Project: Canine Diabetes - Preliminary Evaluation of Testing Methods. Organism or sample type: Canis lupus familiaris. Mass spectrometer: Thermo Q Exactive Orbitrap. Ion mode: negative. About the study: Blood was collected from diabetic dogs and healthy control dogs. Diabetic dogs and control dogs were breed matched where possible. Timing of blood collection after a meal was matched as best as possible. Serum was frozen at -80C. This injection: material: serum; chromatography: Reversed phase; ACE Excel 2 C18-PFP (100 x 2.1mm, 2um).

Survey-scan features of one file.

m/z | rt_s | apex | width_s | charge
267.1236 | 656 | 5.0e6 | 2 | 1
329.2331 | 657 | 5.5e6 | 2 | 1
329.2331 | 664 | 5.3e6 | 2 | 1
91.0032 | 664 | 9.8e6 | 973 | 1
169.0870 | 673 | 1.4e6 | 3 | 1
213.0152 | 675 | 8.4e5 | 6 | 1
322.0826 | 685 | 7.9e5 | 3 | 1
190.0509 | 685 | 9.1e7 | 2 | 1
264.1239 | 685 | 6.0e7 | 2 | 1
529.2553 | 685 | 4.8e6 | 2 | 1
332.1114 | 685 | 4.6e6 | 3 | 1
147.0451 | 685 | 2.1e6 | 2 | 1
551.2372 | 685 | 2.0e6 | 2 | 1
568.2662 | 687 | 2.2e6 | 2 | 1
590.2482 | 687 | 7.2e5 | 2 | 1
303.1349 | 687 | 3.1e7 | 2 | 1
229.0617 | 687 | 2.5e7 | 2 | 1
607.2773 | 687 | 2.6e6 | 2 | 1
629.2592 | 687 | 8.3e5 | 2 | 1
371.1222 | 687 | 3.0e6 | 2 | 1
190.9283 | 697 | 7.1e5 | 127 | -
329.2331 | 700 | 4.1e6 | 4 | 1
293.1757 | 727 | 5.3e6 | 2 | 1
309.1706 | 730 | 9.8e5 | 2 | 1
410.2214 | 752 | 8.7e5 | 2 | 1
374.2440 | 752 | 7.2e5 | 2 | 1
420.2502 | 752 | 4.1e6 | 2 | 1
239.1287 | 756 | 1.1e6 | 2 | 1
311.1862 | 761 | 9.2e5 | 2 | 1
293.1757 | 766 | 9.2e6 | 2 | 1
315.2537 | 767 | 1.0e6 | 2 | 1
538.3147 | 768 | 1.1e6 | 3 | 1
279.1963 | 769 | 3.0e6 | 2 | 1
500.2782 | 775 | 1.9e6 | 2 | 1
315.2537 | 777 | 5.0e6 | 2 | 1
564.3303 | 778 | 4.9e6 | 3 | 1
588.3303 | 780 | 5.4e6 | 3 | 1
476.2779 | 782 | 2.9e6 | 2 | 1
500.2782 | 783 | 1.8e6 | 2 | 1
612.3301 | 787 | 1.1e6 | 3 | 1
588.3301 | 787 | 8.8e6 | 3 | 1
129.9363 | 787 | 8.0e5 | 14 | -
564.3302 | 788 | 1.5e7 | 3 | 1
173.9260 | 788 | 1.1e6 | 18 | -
632.3178 | 788 | 7.1e5 | 4 | 1
293.1757 | 788 | 8.3e5 | 3 | 1
194.0820 | 798 | 2.3e6 | 2 | 1
614.3459 | 800 | 9.1e5 | 3 | 1
540.3302 | 802 | 3.6e6 | 3 | 1
452.2781 | 807 | 1.4e6 | 3 | 1
590.3460 | 808 | 7.8e5 | 3 | 1
277.1442 | 812 | 1.3e6 | 2 | 1
540.3302 | 813 | 2.2e7 | 3 | 1
612.2606 | 813 | 1.0e6 | 4 | 1
608.3177 | 813 | 1.0e6 | 4 | 1
530.3018 | 813 | 8.5e5 | 4 | 1
566.3459 | 815 | 1.3e6 | 4 | 1
478.2937 | 818 | 1.1e6 | 3 | 1
297.2432 | 822 | 1.1e6 | 2 | 1
566.3458 | 825 | 8.4e6 | 4 | 1
319.2275 | 835 | 1.7e6 | 2 | 1
221.1544 | 839 | 1.0e6 | 2 | 1
554.3461 | 845 | 1.2e6 | 3 | 1
233.1545 | 852 | 9.3e5 | 2 | 1
239.0673 | 859 | 9.9e5 | 2 | 1
299.2589 | 867 | 9.4e5 | 2 | 1
568.3616 | 867 | 2.9e6 | 5 | 1
480.3094 | 869 | 1.9e6 | 3 | 1
802.5604 | 872 | 9.4e5 | 126 | 1
299.2589 | 875 | 8.2e5 | 2 | 1
640.2921 | 879 | 1.6e6 | 6 | 1
568.3616 | 879 | 1.8e7 | 5 | 1
636.3493 | 879 | 7.2e5 | 6 | 1
239.0594 | 889 | 7.4e5 | 3 | -
83.0246 | 897 | 7.8e5 | 7 | 1
136.8914 | 899 | 1.0e6 | 49 | -
250.1446 | 914 | 1.4e6 | 2 | 1
106.0409 | 927 | 5.3e6 | 2 | 1
670.0798 | 929 | 2.8e6 | 2 | 1
624.0732 | 929 | 1.0e6 | 2 | 1
770.0052 | 930 | 1.2e6 | 4 | 1
742.0104 | 930 | 7.7e5 | 3 | 1
239.0594 | 940 | 7.3e5 | 4 | -
327.2327 | 944 | 1.5e6 | 3 | 1
134.8946 | 944 | 3.8e6 | 51 | -
136.8915 | 944 | 1.2e6 | 46 | -
118.9268 | 945 | 1.2e6 | 198 | -
116.9285 | 947 | 4.5e7 | 202 | -
117.9286 | 947 | 5.1e6 | 204 | -
114.9341 | 947 | 2.3e6 | 195 | -
216.8535 | 948 | 1.2e6 | 139 | -
106.0409 | 950 | 5.1e6 | 6 | 1
184.9158 | 957 | 7.6e5 | 140 | -
303.2327 | 958 | 3.9e6 | 3 | 1
279.2326 | 973 | 9.6e5 | 3 | 1
144.9234 | 974 | 7.3e6 | 206 | -
100.9334 | 974 | 6.9e6 | 90 | -
115.9208 | 974 | 1.4e6 | 90 | -
101.9335 | 974 | 9.0e5 | 90 | -
106.0409 | 987 | 5.9e6 | 2 | 1
854.5914 | 999 | 1.3e6 | 131 | 1
145.9233 | 1008 | 8.1e5 | 90 | -
146.9231 | 1009 | 1.1e6 | 286 | -
830.5917 | 1009 | 1.8e6 | 62 | -
192.9286 | 1012 | 9.5e5 | 298 | -
831.5952 | 1012 | 8.8e5 | 58 | -
134.8654 | 1013 | 1.7e6 | 32 | -
132.8679 | 1013 | 1.6e6 | 34 | -
160.9353 | 1018 | 9.8e5 | 27 | -
135.9709 | 1018 | 8.2e5 | 88 | -
112.9856 | 1019 | 7.7e6 | 636 | -
131.0363 | 1022 | 2.6e7 | 2 | 1
106.0409 | 1022 | 1.5e7 | 2 | 1
122.0360 | 1022 | 6.4e6 | 2 | 1
110.0358 | 1022 | 5.2e6 | 2 | -
133.0519 | 1022 | 4.4e6 | 2 | 1
107.0361 | 1022 | 3.9e6 | 3 | 1
147.0311 | 1022 | 2.5e6 | 2 | 1
170.0471 | 1022 | 2.4e6 | 2 | 1
172.0628 | 1022 | 2.3e6 | 2 | -
158.0471 | 1022 | 2.2e6 | 2 | -
149.0467 | 1022 | 1.7e6 | 2 | 1
120.0566 | 1022 | 1.7e6 | 2 | 1
120.0441 | 1022 | 1.4e6 | 2 | -
159.0675 | 1022 | 1.1e6 | 2 | -
124.0152 | 1022 | 1.0e6 | 2 | 1
135.0312 | 1022 | 9.5e5 | 2 | 1
132.0441 | 1022 | 8.6e5 | 2 | -
134.0598 | 1022 | 8.6e5 | 2 | 1
146.0473 | 1022 | 8.5e5 | 2 | 1
197.0579 | 1022 | 8.1e5 | 2 | -
174.0420 | 1022 | 7.9e5 | 2 | -
124.0516 | 1022 | 7.4e5 | 2 | 1
136.0515 | 1022 | 7.2e5 | 2 | 1
159.0311 | 1022 | 7.1e5 | 5 | -
83.0246 | 1022 | 2.6e7 | 3 | 1
92.0250 | 1022 | 1.0e7 | 4 | 1
117.0207 | 1022 | 7.5e6 | 4 | 1
120.0203 | 1022 | 4.9e6 | 5 | -
145.0519 | 1022 | 4.8e6 | 3 | 1
143.0362 | 1022 | 2.9e6 | 4 | -
108.0202 | 1022 | 2.5e6 | 4 | 1
157.0518 | 1022 | 2.2e6 | 4 | -
134.0359 | 1022 | 1.9e6 | 4 | 1
121.0281 | 1022 | 1.6e6 | 5 | -
156.0316 | 1022 | 1.6e6 | 4 | -
99.0197 | 1022 | 1.6e6 | 2 | 1
119.0363 | 1022 | 1.3e6 | 3 | 1
132.0566 | 1022 | 1.1e6 | 4 | -
161.0467 | 1022 | 1.1e6 | 2 | -
95.0247 | 1022 | 1.1e6 | 4 | 1
82.0168 | 1022 | 1.0e6 | 2 | -
184.0627 | 1022 | 9.4e5 | 3 | -
123.0312 | 1022 | 8.4e5 | 2 | 1
147.0675 | 1022 | 8.4e5 | 2 | -
108.0565 | 1022 | 8.1e5 | 2 | 1
121.0519 | 1022 | 8.0e5 | 3 | -
107.0124 | 1022 | 7.4e5 | 4 | -
104.0252 | 1022 | 2.1e6 | 5 | -
80.0011 | 1022 | 7.7e5 | 7 | 1
90.0094 | 1022 | 8.7e6 | 5 | 1
105.0330 | 1022 | 3.5e6 | 4 | -
130.0285 | 1022 | 3.4e6 | 3 | -
144.0441 | 1022 | 3.1e6 | 4 | -
119.0488 | 1022 | 2.9e6 | 4 | -
118.0410 | 1023 | 5.0e6 | 5 | 1
93.0090 | 1023 | 1.6e6 | 5 | 1
182.0472 | 1023 | 7.5e5 | 4 | -
116.0254 | 1023 | 1.3e7 | 5 | -
141.0207 | 1023 | 4.5e6 | 4 | 1
130.0410 | 1023 | 3.9e6 | 5 | -
155.0363 | 1023 | 2.8e6 | 3 | -
140.0254 | 1023 | 2.5e6 | 3 | -
129.0333 | 1023 | 2.1e6 | 4 | -
128.0254 | 1023 | 2.0e6 | 4 | -
118.0047 | 1023 | 1.9e6 | 5 | 1
142.0409 | 1023 | 1.8e6 | 4 | -
132.0203 | 1023 | 1.7e6 | 4 | 1
128.0129 | 1023 | 1.5e6 | 4 | -
119.0251 | 1023 | 1.4e6 | 4 | -
142.0159 | 1023 | 1.4e6 | 5 | 1
107.0249 | 1023 | 1.1e6 | 5 | -
167.0362 | 1023 | 1.1e6 | 3 | -
154.0285 | 1023 | 1.1e6 | 4 | -
144.0203 | 1023 | 1.0e6 | 4 | -
142.0285 | 1023 | 9.6e5 | 4 | -
169.0519 | 1023 | 9.1e5 | 4 | -
124.0278 | 1023 | 8.8e5 | 6 | 1
165.0205 | 1023 | 8.6e5 | 3 | 1
106.0171 | 1023 | 8.4e5 | 4 | -
168.0317 | 1023 | 7.8e5 | 4 | -
146.0360 | 1023 | 7.8e5 | 4 | -
168.0442 | 1023 | 7.3e5 | 3 | -
89.0141 | 1024 | 5.6e6 | 5 | -
114.0098 | 1024 | 3.5e6 | 4 | 1
103.0174 | 1024 | 2.8e6 | 6 | 1
91.0298 | 1024 | 1.8e6 | 6 | -
115.0302 | 1024 | 1.7e6 | 4 | -
113.0145 | 1024 | 1.3e6 | 4 | -
117.0331 | 1024 | 1.3e6 | 6 | -
127.0177 | 1024 | 1.1e6 | 4 | -
102.0095 | 1024 | 9.8e5 | 6 | -
117.0287 | 1024 | 7.3e5 | 5 | -
88.0063 | 1024 | 8.2e5 | 2 | -
79.0296 | 1024 | 7.6e5 | 5 | -
88.0063 | 1026 | 7.6e5 | 2 | -
